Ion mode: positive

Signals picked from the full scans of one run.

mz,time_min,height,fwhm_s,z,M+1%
648.621,16.18,1.2e2,7,-,-
448.370,16.18,1.0e2,22,-,-
429.318,16.18,8.1e1,16,-,-
790.600,16.18,7.9e1,8,-,-
431.334,16.18,6.9e1,6,-,-
690.675,16.18,6.3e1,5,-,-
381.316,16.18,5.5e1,13,-,-
710.616,16.18,5.4e1,4,-,-
704.699,16.18,4.7e1,4,-,-
610.184,16.18,4.5e1,9,-,-
664.483,16.18,3.8e1,4,-,-
391.292,16.19,1.1e2,23,-,-
474.386,16.19,8.8e1,5,-,-
712.604,16.19,7.9e1,8,-,-
716.551,16.19,5.3e1,3,-,-
322.293,16.19,3.6e1,5,-,-
605.530,16.20,1.7e2,16,-,-
377.292,16.20,1.1e2,3,-,-
498.496,16.20,8.8e1,14,-,-
698.600,16.20,8.6e1,6,-,-
497.477,16.20,8.5e1,3,-,-
407.333,16.20,7.5e1,7,-,-
395.335,16.20,6.1e1,8,-,-
615.507,16.21,1.7e2,28,-,-
608.578,16.21,1.6e2,5,-,-
544.467,16.21,1.1e2,7,-,-
684.586,16.21,1.0e2,9,-,-
700.594,16.21,9.6e1,4,-,-
428.388,16.21,5.6e1,5,-,-
604.556,16.22,1.7e2,9,-,-
537.502,16.22,1.7e2,12,-,-
541.446,16.22,1.4e2,9,-,-
443.332,16.22,1.1e2,25,-,-
526.516,16.22,1.1e2,5,-,-
319.296,16.22,1.1e2,6,-,-
422.360,16.22,1.1e2,29,-,-
711.594,16.22,6.4e1,6,-,-
355.292,16.22,6.4e1,7,-,-
354.283,16.22,6.2e1,8,-,-
423.358,16.23,1.6e2,4,-,-
401.285,16.23,1.5e2,44,1,31
439.390,16.23,1.4e2,9,-,-
655.543,16.23,1.1e2,12,-,-
697.574,16.23,8.0e1,5,-,-
484.478,16.23,6.9e1,15,-,-
721.565,16.23,5.5e1,3,-,-
420.339,16.23,4.4e1,7,-,-
395.343,16.23,3.9e1,5,-,-
617.516,16.24,1.6e2,3,-,-
568.567,16.24,1.3e2,14,-,-
659.538,16.24,1.3e2,3,-,-
582.573,16.24,1.3e2,3,-,-
530.444,16.24,1.2e2,21,-,-
457.351,16.24,1.1e2,30,-,-
712.616,16.24,9.9e1,22,-,-
673.581,16.24,9.8e1,5,-,-
497.379,16.24,8.8e1,5,-,-
380.316,16.24,8.6e1,6,-,-
419.334,16.24,8.1e1,5,-,-
431.328,16.24,7.9e1,3,-,-
338.340,16.24,7.0e1,16,-,-
412.364,16.24,6.1e1,5,-,-
456.431,16.24,5.9e1,7,-,-
514.522,16.24,4.7e1,4,-,-
358.263,16.24,3.6e1,5,-,-
574.511,16.24,1.6e2,18,-,-
459.355,16.24,1.5e2,27,-,-
466.411,16.24,1.4e2,20,-,-
490.414,16.24,1.4e2,16,-,-
540.439,16.24,1.1e2,7,-,-
553.540,16.24,1.1e2,10,-,-
685.567,16.24,9.3e1,3,-,-
672.634,16.24,7.1e1,8,-,-
470.452,16.24,7.0e1,3,-,-
371.278,16.24,5.8e1,8,-,-
437.375,16.25,1.7e2,108,-,-
498.398,16.25,1.7e2,32,-,-
496.450,16.25,1.6e2,5,-,-
599.497,16.25,1.6e2,5,-,-
478.417,16.25,1.3e2,23,-,-
642.546,16.25,1.1e2,5,-,-
391.296,16.25,1.1e2,3,-,-
429.318,16.25,8.4e1,8,-,-
710.594,16.25,6.2e1,4,-,-
458.356,16.25,5.7e1,17,-,-
716.694,16.25,5.6e1,8,-,-
102.091,16.25,5.1e1,5,-,-
310.311,16.25,4.1e1,3,-,-
569.472,16.26,1.6e2,17,-,-
438.380,16.26,1.5e2,12,-,-
335.277,16.26,1.3e2,44,-,-
409.347,16.26,9.9e1,33,-,-
669.555,16.26,8.8e1,5,-,-
460.369,16.26,7.7e1,5,-,-
751.520,16.26,5.7e1,5,-,-
733.583,16.26,4.9e1,7,-,-
149.026,16.26,4.9e1,4,-,-
744.577,16.26,4.8e1,5,-,-
186.979,16.26,4.0e1,4,-,-
718.703,16.26,3.7e1,4,-,-
523.482,16.27,1.7e2,10,-,-
423.354,16.27,1.7e2,23,-,-
401.289,16.27,1.5e2,4,-,-
464.401,16.27,1.2e2,40,-,-
511.489,16.27,1.1e2,8,-,-
497.469,16.27,9.5e1,3,-,-
581.569,16.27,9.2e1,5,-,-
483.457,16.27,8.8e1,6,-,-
355.295,16.27,7.2e1,8,-,-
676.674,16.27,6.0e1,3,-,-
729.596,16.27,5.3e1,5,-,-
583.483,16.28,1.4e2,10,-,-
627.521,16.28,1.2e2,4,-,-
714.593,16.28,9.4e1,10,-,-
683.558,16.28,8.3e1,4,-,-
726.625,16.28,8.1e1,6,-,-
394.339,16.28,7.0e1,4,-,-
341.284,16.28,4.0e1,5,-,-
473.372,16.29,1.6e2,25,1,47
643.539,16.29,1.1e2,3,-,-
512.502,16.29,1.1e2,4,-,-
483.375,16.29,9.3e1,5,-,-
525.406,16.29,8.1e1,5,-,-
353.290,16.29,6.3e1,15,-,-
790.592,16.29,6.0e1,5,-,-
444.341,16.29,4.9e1,5,-,-
775.579,16.29,4.0e1,4,-,-
618.582,16.29,1.5e2,4,-,-
555.453,16.29,1.4e2,8,-,-
653.539,16.29,9.9e1,7,-,-
443.330,16.29,9.9e1,3,-,-
632.599,16.29,9.6e1,6,-,-
626.521,16.29,8.9e1,6,-,-
354.291,16.29,6.7e1,7,-,-
758.605,16.29,4.3e1,4,-,-
195.123,16.29,3.4e1,6,-,-
603.512,16.30,1.7e2,3,-,-
480.430,16.30,1.6e2,32,-,-
542.436,16.30,1.5e2,13,-,-
560.496,16.30,1.5e2,16,-,-
588.534,16.30,1.4e2,9,-,-
433.348,16.30,1.3e2,4,-,-
411.357,16.30,1.2e2,24,-,-
595.583,16.30,8.4e1,2,-,-
434.357,16.30,7.4e1,49,-,-
533.364,16.30,7.4e1,6,-,-
407.336,16.30,6.9e1,4,-,-
747.571,16.30,6.9e1,25,-,-
412.377,16.30,6.4e1,6,-,-
709.587,16.30,6.4e1,4,-,-
686.642,16.30,6.2e1,4,-,-
352.304,16.30,4.4e1,7,-,-
534.483,16.31,1.6e2,15,-,-
613.511,16.31,1.5e2,22,-,-
523.486,16.31,1.5e2,6,-,-
425.372,16.31,1.3e2,13,-,-
518.446,16.31,1.2e2,4,-,-
516.428,16.31,1.1e2,31,-,-
511.481,16.31,1.0e2,7,-,-
436.371,16.31,1.0e2,12,-,-
367.305,16.31,8.5e1,5,-,-
426.385,16.31,7.7e1,5,-,-
460.362,16.31,7.5e1,4,-,-
730.579,16.31,5.3e1,3,-,-
341.277,16.31,4.3e1,6,-,-
606.584,16.32,1.7e2,7,-,-
599.506,16.32,1.5e2,7,-,-
377.294,16.32,1.2e2,20,-,-
393.313,16.32,8.6e1,11,-,-
746.565,16.32,7.3e1,7,-,-
291.253,16.32,5.6e1,10,-,-
791.608,16.32,5.5e1,5,-,-
697.439,16.33,1.4e2,4,-,-
532.459,16.33,1.2e2,6,-,-
497.465,16.33,9.7e1,3,-,-
471.368,16.33,9.6e1,10,-,-
368.308,16.33,6.1e1,4,-,-
611.181,16.33,5.8e1,6,-,-
349.286,16.33,4.8e1,7,-,-
405.319,16.33,4.7e1,7,-,-
513.414,16.34,1.7e2,38,1,41
580.560,16.34,1.7e2,4,-,-
582.482,16.34,8.4e1,3,-,-
668.574,16.34,7.6e1,6,-,-
103.957,16.34,5.4e1,47,-,-
704.689,16.34,5.3e1,5,-,-
149.023,16.34,4.8e1,4,-,-
143.961,16.34,4.2e1,10,-,-
577.534,16.35,1.3e2,3,-,-
662.632,16.35,1.0e2,5,-,-
458.350,16.35,5.4e1,4,-,-
1069.687,16.35,5.2e1,3,-,-
525.498,16.35,1.2e2,15,-,-
638.278,16.35,9.8e1,5,-,-
336.313,16.35,8.8e1,5,-,-
146.981,16.35,7.3e1,82,-,-
969.672,16.35,6.6e1,4,-,-
408.351,16.35,6.5e1,7,-,-
1123.718,16.35,5.6e1,3,-,-
1095.696,16.35,5.5e1,4,-,-
420.348,16.35,5.0e1,15,-,-
673.288,16.36,1.1e2,4,-,-
490.408,16.36,1.1e2,3,-,-
460.368,16.36,6.5e1,4,-,-
694.281,16.36,6.1e1,3,-,-
1097.696,16.36,5.9e1,3,-,-
1111.715,16.36,5.8e1,3,-,-
637.271,16.36,5.7e1,3,-,-
1083.692,16.36,5.4e1,4,-,-
1079.671,16.36,4.7e1,4,-,-
985.629,16.36,4.3e1,4,-,-
610.563,16.37,1.7e2,3,-,-
671.268,16.37,1.4e2,4,1,43
964.722,16.37,1.1e2,5,1,66
443.338,16.37,9.8e1,10,-,-
645.249,16.37,8.7e1,4,-,-
512.507,16.37,8.6e1,8,-,-
621.270,16.37,8.5e1,4,-,-
607.868,16.37,8.0e1,3,-,-
1093.678,16.37,5.7e1,3,-,-
1071.690,16.37,5.7e1,3,-,-
1109.718,16.37,4.9e1,4,-,-
1055.653,16.37,4.6e1,4,-,-
590.550,16.38,1.7e2,8,-,-
576.537,16.38,1.4e2,3,-,-
678.273,16.38,8.4e1,3,-,-
407.330,16.38,6.1e1,9,-,-
709.615,16.38,5.5e1,7,-,-
1081.675,16.38,5.4e1,3,-,-
716.688,16.38,4.1e1,4,-,-
566.552,16.39,1.8e2,9,-,-
671.560,16.39,1.0e2,6,-,-
925.639,16.39,1.0e2,5,-,-
653.546,16.39,9.3e1,6,-,-
184.987,16.39,7.5e1,9,-,-
470.437,16.39,6.0e1,4,-,-
355.290,16.39,5.8e1,3,-,-
395.335,16.39,4.7e1,10,-,-
375.266,16.39,3.8e1,7,-,-
920.692,16.40,1.6e2,7,1,58
594.580,16.40,1.4e2,14,-,-
396.334,16.40,1.4e2,15,-,-
686.535,16.40,1.1e2,4,-,-
568.573,16.40,9.8e1,4,1,44
702.691,16.40,4.7e1,5,-,-
542.559,16.40,4.2e1,5,-,-
369.314,16.40,4.1e1,3,-,-
588.525,16.40,1.3e2,6,-,-
648.618,16.40,1.2e2,5,-,-
881.623,16.40,1.1e2,7,-,-
636.620,16.40,1.1e2,4,-,-
582.591,16.40,8.7e1,6,1,52
397.337,16.40,7.3e1,8,-,-
660.488,16.40,6.9e1,3,-,-
413.285,16.40,4.6e1,4,-,-
547.483,16.41,1.6e2,8,-,-
687.566,16.41,1.1e2,3,-,-
568.473,16.41,1.1e2,6,-,-
511.397,16.41,1.0e2,3,-,-
931.536,16.41,8.9e1,3,1,59
890.684,16.41,6.2e1,5,-,-
349.290,16.41,5.5e1,3,-,-
727.614,16.41,5.0e1,3,-,-
928.602,16.41,3.8e1,3,-,-
524.488,16.42,1.6e2,5,-,-
599.498,16.42,1.6e2,6,-,-
556.451,16.42,1.5e2,7,-,-
483.441,16.42,1.3e2,11,-,-
478.420,16.42,1.2e2,3,-,-
544.457,16.42,1.2e2,14,-,-
433.345,16.42,1.2e2,18,-,-
655.552,16.42,1.2e2,3,-,-
419.338,16.42,8.3e1,22,-,-
674.533,16.42,7.9e1,3,-,-
102.090,16.42,6.5e1,9,-,-
897.600,16.42,5.3e1,6,-,-
576.522,16.43,1.8e2,8,-,-
510.479,16.43,1.6e2,4,-,-
473.370,16.43,1.5e2,11,-,-
496.452,16.43,1.5e2,8,-,-
423.355,16.43,1.5e2,19,-,-
455.403,16.43,1.4e2,5,-,-
466.407,16.43,1.4e2,5,-,-
612.528,16.43,1.3e2,5,-,-
551.516,16.43,1.3e2,4,-,-
532.451,16.43,1.3e2,3,-,-
684.574,16.43,1.2e2,18,-,-
670.562,16.43,1.1e2,5,-,-
644.605,16.43,8.9e1,4,-,-
716.561,16.43,7.0e1,12,-,-
336.291,16.43,6.4e1,3,-,-
853.566,16.43,6.2e1,5,-,-
363.283,16.43,5.8e1,8,-,-
706.686,16.43,5.8e1,5,-,-
761.605,16.43,4.8e1,6,-,-
441.371,16.44,1.8e2,10,-,-
589.505,16.44,1.7e2,9,-,-
541.440,16.44,1.5e2,10,-,-
435.363,16.44,1.5e2,5,-,-
480.429,16.44,1.4e2,19,-,-
609.508,16.44,1.3e2,2,-,-
649.567,16.44,1.2e2,8,-,-
583.497,16.44,1.2e2,5,-,-
643.534,16.44,1.2e2,5,-,-
616.472,16.44,1.2e2,6,-,-
462.385,16.44,1.1e2,21,-,-
616.565,16.44,1.0e2,8,-,-
511.492,16.44,9.1e1,5,-,-
882.635,16.44,7.6e1,5,-,-
355.297,16.44,7.6e1,11,-,-
408.356,16.44,7.0e1,23,-,-
389.282,16.44,6.6e1,6,-,-
710.608,16.44,6.3e1,5,-,-
625.519,16.45,1.3e2,5,-,-
452.398,16.45,1.2e2,15,-,-
460.372,16.45,6.5e1,12,-,-
732.562,16.45,6.3e1,7,-,-
767.626,16.45,3.8e1,4,-,-
523.480,16.46,1.6e2,13,-,-
540.536,16.46,1.0e2,6,-,-
671.566,16.46,9.5e1,4,-,-
397.344,16.46,7.8e1,7,-,-
426.391,16.46,7.6e1,10,-,-
393.308,16.46,7.5e1,3,-,-
728.583,16.46,7.4e1,5,-,-
847.662,16.46,4.9e1,6,-,-
541.450,16.46,1.6e2,5,-,-
837.594,16.46,1.6e2,7,1,47
504.430,16.46,1.4e2,41,-,-
645.547,16.46,1.2e2,6,-,-
627.529,16.46,1.2e2,15,-,-
530.440,16.46,1.1e2,9,-,-
446.336,16.46,8.1e1,10,-,-
291.249,16.46,5.2e1,12,-,-
585.484,16.47,1.5e2,30,-,-
584.492,16.47,1.4e2,10,-,-
647.554,16.47,1.3e2,6,-,-
520.467,16.47,1.3e2,3,-,-
436.377,16.47,1.1e2,14,-,-
488.391,16.47,1.0e2,21,-,-
497.385,16.47,9.4e1,4,-,-
448.370,16.47,9.3e1,10,-,-
415.298,16.47,8.7e1,20,-,-
365.281,16.47,7.6e1,7,-,-
809.567,16.47,7.0e1,5,-,-
431.327,16.47,6.5e1,3,-,-
724.630,16.47,5.4e1,5,-,-
184.984,16.47,5.1e1,10,-,-
382.325,16.47,5.0e1,5,-,-
402.285,16.47,4.8e1,4,-,-
378.291,16.47,3.8e1,5,-,-
322.289,16.47,3.5e1,8,-,-
605.529,16.48,1.7e2,6,-,-
629.523,16.48,1.4e2,10,-,-
490.417,16.48,1.3e2,9,-,-
676.642,16.48,9.4e1,4,-,-
794.583,16.48,8.9e1,4,-,-
699.594,16.48,8.9e1,3,-,-
802.623,16.48,8.6e1,7,1,56
624.639,16.48,7.8e1,5,-,-
355.292,16.48,6.4e1,14,-,-
461.267,16.48,5.9e1,8,-,-
723.592,16.48,5.8e1,4,-,-
453.401,16.49,1.6e2,22,-,-
471.361,16.49,9.8e1,7,-,-
596.503,16.49,9.2e1,6,-,-
540.432,16.49,9.1e1,8,-,-
474.377,16.49,8.6e1,5,-,-
711.587,16.49,8.0e1,7,-,-
427.391,16.49,7.4e1,7,-,-
809.548,16.49,6.9e1,4,-,-
694.591,16.49,6.4e1,4,-,-
663.466,16.49,5.1e1,5,-,-
420.354,16.49,4.7e1,5,-,-
543.445,16.50,1.7e2,24,-,-
793.564,16.50,1.6e2,7,1,53
632.568,16.50,1.6e2,4,-,-
424.365,16.50,1.5e2,30,-,-
500.406,16.50,1.0e2,14,-,-
415.302,16.50,8.7e1,11,-,-
102.090,16.50,6.5e1,3,-,-
740.648,16.50,5.7e1,3,-,-
817.625,16.50,4.4e1,5,-,-
522.473,16.51,1.7e2,7,-,-
749.542,16.51,1.5e2,7,-,-
556.445,16.51,1.5e2,4,-,-
551.510,16.51,1.5e2,4,-,-
518.448,16.51,1.3e2,21,-,-
568.566,16.51,1.2e2,4,-,-
511.482,16.51,1.1e2,6,-,-
638.564,16.51,8.9e1,3,-,-
630.484,16.51,8.8e1,7,-,-
751.538,16.51,6.5e1,8,-,-
759.598,16.51,6.5e1,3,-,-
509.369,16.51,5.1e1,3,-,-
417.319,16.51,4.5e1,4,-,-
580.563,16.51,1.7e2,10,-,-
586.485,16.51,1.6e2,18,-,-
495.446,16.51,1.4e2,3,-,-
697.587,16.51,9.0e1,12,-,-
